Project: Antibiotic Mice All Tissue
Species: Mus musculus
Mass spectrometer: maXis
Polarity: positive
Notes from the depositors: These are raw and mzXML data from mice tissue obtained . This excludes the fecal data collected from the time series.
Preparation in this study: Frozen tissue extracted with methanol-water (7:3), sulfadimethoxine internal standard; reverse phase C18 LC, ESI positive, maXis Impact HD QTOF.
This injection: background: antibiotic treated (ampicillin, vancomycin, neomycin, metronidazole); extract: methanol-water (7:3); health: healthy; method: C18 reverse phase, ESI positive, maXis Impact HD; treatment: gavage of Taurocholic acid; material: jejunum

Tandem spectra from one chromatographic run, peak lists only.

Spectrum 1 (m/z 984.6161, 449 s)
104.1034 192
184.0706 56
487.2741 100
524.3560 56
546.3403 999
547.3403 259
548.3510 72
550.3125 53
550.3734 326

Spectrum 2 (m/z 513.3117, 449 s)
98.9831 214
120.0857 69
155.0087 328
173.0204 106
184.0718 243
185.0683 75
247.0520 60
341.2991 999
342.2597 84
342.3090 339

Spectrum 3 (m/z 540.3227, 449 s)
88.0367 97
98.9775 100
104.1032 69
155.0008 127
173.0172 186
184.0535 167
198.0789 173
355.3101 999
356.3200 173
368.3100 69

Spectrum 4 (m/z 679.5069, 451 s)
351.1553 63
351.2449 999
352.2326 195
352.2559 197

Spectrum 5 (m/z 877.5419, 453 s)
183.0381 999
184.0420 53
201.0486 135
313.2692 717
314.2723 145
421.2672 292
422.2716 70

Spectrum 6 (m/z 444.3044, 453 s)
91.0519 139
123.0434 251
136.0419 93
136.0726 999
147.0408 146
157.0120 90
165.0330 135
165.0512 367
166.0570 120
182.0782 86

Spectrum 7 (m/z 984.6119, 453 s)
104.1068 189
184.0690 101
487.2709 93
544.3352 123
546.3370 999
547.3448 202
548.2972 47
548.3342 63
550.3761 381
551.3802 84

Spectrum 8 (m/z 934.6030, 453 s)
184.0685 92
216.0647 51
355.3135 365
356.3226 64
478.3240 172
479.3365 46
496.3333 999
497.3382 283

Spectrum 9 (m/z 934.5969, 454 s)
184.0698 168
355.3155 516
356.3177 139
478.3206 192
479.3387 42
496.3313 999
497.3321 298
498.3375 59

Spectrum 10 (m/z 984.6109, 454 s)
104.1036 210
487.2570 91
487.2900 128
544.3211 109
546.3615 999
547.2850 117
547.3574 270
550.3227 117
550.3922 327
551.4252 65

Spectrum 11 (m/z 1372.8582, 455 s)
355.3230 68
496.1972 71
496.2404 109
496.3532 999
497.3019 223
497.3547 339
498.3340 116
498.3609 126
931.4971 82
933.4872 79

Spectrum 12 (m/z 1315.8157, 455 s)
183.0392 176
313.2666 202
314.2694 57
421.2643 999
422.2164 40
422.2671 205
423.2708 43
439.2759 187
440.2784 42

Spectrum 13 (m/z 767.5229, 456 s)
127.0132 55
155.0100 76
183.0384 999
184.0440 42
201.0491 116
313.2688 723
314.2725 154
421.2645 219
422.2759 44

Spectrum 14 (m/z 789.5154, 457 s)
149.0016 54
183.0379 154
184.0702 78
313.2344 69
313.2684 61
314.2789 45
461.2538 999
462.2508 220

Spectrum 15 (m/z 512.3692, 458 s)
104.1043 999
105.1054 96
136.0708 75
155.0004 75
184.0627 462
341.3009 256
342.2966 109
510.3548 365
510.3942 546
512.3638 82

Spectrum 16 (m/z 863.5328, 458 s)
183.0382 48
313.2596 46
461.0919 61
461.1169 54
461.2462 999
461.3188 221
462.2486 205
462.3061 70
463.2483 41

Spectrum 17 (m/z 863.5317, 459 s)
183.0384 55
313.2648 103
461.2520 999
462.2587 184
463.2583 63

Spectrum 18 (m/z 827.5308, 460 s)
425.2220 473
425.2593 999
426.2010 93
426.2637 197
426.3079 113

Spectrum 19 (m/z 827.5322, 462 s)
361.2728 71
425.2089 218
425.2706 999
426.1985 60
426.2652 307
427.2707 58

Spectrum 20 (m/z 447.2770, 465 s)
98.9822 569
135.1132 44
155.0093 999
165.0881 41
183.0154 257
183.0373 354
444.3906 61

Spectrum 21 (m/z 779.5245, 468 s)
184.0692 133
401.2633 999
402.2124 52
402.2668 178

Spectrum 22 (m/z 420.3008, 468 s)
98.9816 131
119.0442 90
123.0414 170
136.0706 999
137.0730 83
147.0404 106
155.0068 187
165.0486 507
182.0748 160
183.0305 40

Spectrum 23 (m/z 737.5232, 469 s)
245.2174 176
263.2278 377
335.1524 151
337.2585 103
377.2545 460
378.2617 999
379.2601 713
380.2652 210
409.1932 273
411.1962 140

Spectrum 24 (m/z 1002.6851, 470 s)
104.1041 203
169.0275 113
171.1230 41
184.0363 45
184.0675 128
538.3671 999
539.3765 230

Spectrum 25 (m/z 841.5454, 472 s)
148.9939 53
487.2751 999
488.2575 169
488.2985 243
489.2816 69

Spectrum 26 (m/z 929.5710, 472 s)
183.0323 999
184.0691 134
201.0451 179
337.2677 182
338.2812 145
339.2845 535
340.2769 144
447.2768 371
487.2730 111
488.2280 74

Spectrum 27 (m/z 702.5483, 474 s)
184.0396 47
184.0720 96
348.2708 999
349.2804 214
377.1473 100
377.2611 330
378.2414 108
378.2679 96

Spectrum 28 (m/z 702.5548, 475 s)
184.0636 451
185.0873 58
347.2421 66
348.2774 999
349.2817 234
350.2784 102
377.2579 719
378.2303 99
378.2660 147
379.2845 63

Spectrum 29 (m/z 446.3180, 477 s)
98.9829 74
119.0482 178
123.0423 85
136.0717 999
137.0758 83
147.0396 155
155.0085 168
165.0510 500
182.0777 261
183.0339 64

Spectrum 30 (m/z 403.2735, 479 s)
85.0282 999
86.0360 213
143.0940 80
144.0984 478
145.1035 143
342.2644 92
400.3524 111
401.2816 87
401.3325 132
403.2779 67

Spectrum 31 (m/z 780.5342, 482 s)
146.9857 175
184.0050 147
184.0669 999
185.0614 101
401.2637 126
403.1975 125
403.2494 851
403.2812 477
427.2523 183
721.3986 94

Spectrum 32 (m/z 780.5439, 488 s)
146.9660 341
146.9884 354
184.0579 748
184.0822 999
403.2479 147
403.3064 220
597.4254 175
597.5132 205
721.5027 164
721.5402 218

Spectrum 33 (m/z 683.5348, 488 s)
184.0690 76
351.1300 111
351.1617 171
351.2305 999
352.2322 324
353.1565 84
353.1997 131
353.2693 974
354.2704 247
355.2777 83

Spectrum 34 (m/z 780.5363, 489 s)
146.9796 493
184.0697 999
401.2560 78
403.2722 354
575.4904 106
597.4688 268
598.4810 124
721.4662 207
722.4686 142
780.5253 236

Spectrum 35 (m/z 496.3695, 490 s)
86.0972 42
98.9834 92
104.1063 149
125.0003 77
155.0117 56
184.0717 999
185.0739 43
313.2787 41
322.2964 72
322.3419 138

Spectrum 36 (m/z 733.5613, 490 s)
184.0705 679
353.2613 135
401.2261 97
401.2678 155
402.2685 45
403.2777 999
404.2425 117
404.2864 219
405.2896 45

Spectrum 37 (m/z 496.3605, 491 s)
98.9822 81
104.1079 229
124.0222 42
155.0089 72
184.0729 999
185.0657 63
258.1133 42
322.3463 288
323.3448 122
340.3581 61

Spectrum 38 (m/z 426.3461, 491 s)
85.0261 999
111.1102 95
112.9965 107
121.1000 171
135.1136 173
144.1003 115
149.1312 108
177.1564 90
367.2686 86
426.3524 511

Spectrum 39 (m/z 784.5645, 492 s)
183.0453 117
184.0744 999
185.0824 70
327.2938 125
429.3017 57

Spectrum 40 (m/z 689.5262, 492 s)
184.0726 999
185.0758 54
265.2514 67
333.2364 46
353.2648 270
354.2684 302
355.2174 62
355.2732 360
356.2714 151
359.1649 64

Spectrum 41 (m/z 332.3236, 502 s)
85.0633 71
91.0512 999
92.0463 74
96.0915 81
107.0825 67
109.1003 67
161.1280 72
207.1626 70
240.2685 456
241.2674 146

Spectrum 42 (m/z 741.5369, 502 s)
184.0677 159
265.2477 170
379.2659 332
379.3001 309
380.2072 180
380.2960 999
381.2082 208
381.2622 379
381.3002 606
382.3001 184

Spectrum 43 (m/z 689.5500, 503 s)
86.0847 42
184.0697 999
185.0712 131
333.2033 42
333.2486 43
337.2705 167
377.2358 49
377.2681 52
379.2543 58
379.2757 65

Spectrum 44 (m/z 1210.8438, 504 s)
184.0749 610
185.0759 103
497.2880 61
758.4695 439
758.5825 999
759.4797 247
759.5464 312
759.5972 447
760.4909 69
760.5746 126

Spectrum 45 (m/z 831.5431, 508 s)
134.9780 100
184.0657 745
342.2925 70
419.2669 99
475.2686 999
476.2279 49
476.2697 228
477.2714 95
479.2980 47
773.5147 51

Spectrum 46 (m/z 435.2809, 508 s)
113.0013 999
168.9980 150
169.0236 517
251.0925 49

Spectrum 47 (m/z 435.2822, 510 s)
93.0582 45
112.9557 164
112.9793 639
112.9987 999
168.9879 221
169.0275 908
315.0830 40

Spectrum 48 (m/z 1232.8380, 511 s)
184.0733 232
780.3263 115
780.4886 421
780.5818 999
781.4672 221
781.5786 499
782.4968 125
782.5612 237
782.6076 331
784.6076 148

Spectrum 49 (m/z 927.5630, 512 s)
337.2250 150
337.2818 181
338.2918 68
341.2961 42
342.3010 45
475.2657 999
476.2036 66
476.2758 265
477.2740 44

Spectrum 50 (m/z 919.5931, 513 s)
169.0070 251
169.0267 334
183.0079 221
183.0421 811
201.0203 162
341.2393 502
341.2977 999
342.3115 279
435.2186 198
449.3062 181

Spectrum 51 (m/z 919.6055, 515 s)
169.0250 238
183.0316 833
184.0395 81
201.0498 183
341.2892 999
342.3038 344
343.2860 65
435.2708 187
449.2769 273
450.2842 117

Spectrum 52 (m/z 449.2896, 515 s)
85.0236 91
95.0872 48
98.9408 135
98.9825 581
107.0747 47
144.1074 57
154.9487 68
154.9735 163
155.0104 999
183.0392 373

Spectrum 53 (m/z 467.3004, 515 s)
97.0980 140
98.9558 159
98.9825 999
127.0137 334
155.0146 918
183.0220 400
183.0492 611
341.2661 369
341.3302 647
342.3076 141

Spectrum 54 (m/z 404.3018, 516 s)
95.0881 62
103.0353 72
120.0358 168
120.0638 999
120.0860 541
121.0730 134
131.0502 99
149.0587 50
166.0638 82
166.0889 183

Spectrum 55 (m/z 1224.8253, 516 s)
184.0503 245
184.0753 509
758.3519 57
758.4565 486
758.5798 999
759.4637 218
759.5844 449
760.5336 64
760.5766 96
760.6168 73

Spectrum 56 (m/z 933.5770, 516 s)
183.0419 949
201.0519 208
341.2513 458
341.3065 999
342.2542 160
342.3168 277
449.2672 244
449.3153 460
450.2705 95
450.3041 99

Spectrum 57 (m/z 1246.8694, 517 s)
184.0377 76
184.0668 443
341.2915 67
780.4040 74
780.5245 999
781.5289 616
782.5453 659
783.5453 147
784.5748 307
785.5723 143

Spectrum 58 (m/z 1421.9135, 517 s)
489.2928 999
490.2232 105
490.2928 236
955.5417 58
955.5942 48

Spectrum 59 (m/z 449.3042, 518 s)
98.9500 41
98.9829 575
154.9519 57
155.0095 999
156.0155 40
183.0427 294

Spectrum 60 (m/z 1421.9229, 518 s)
489.1928 160
489.2908 999
490.2047 46
490.2928 270
491.3117 44
955.5689 68
956.5797 48
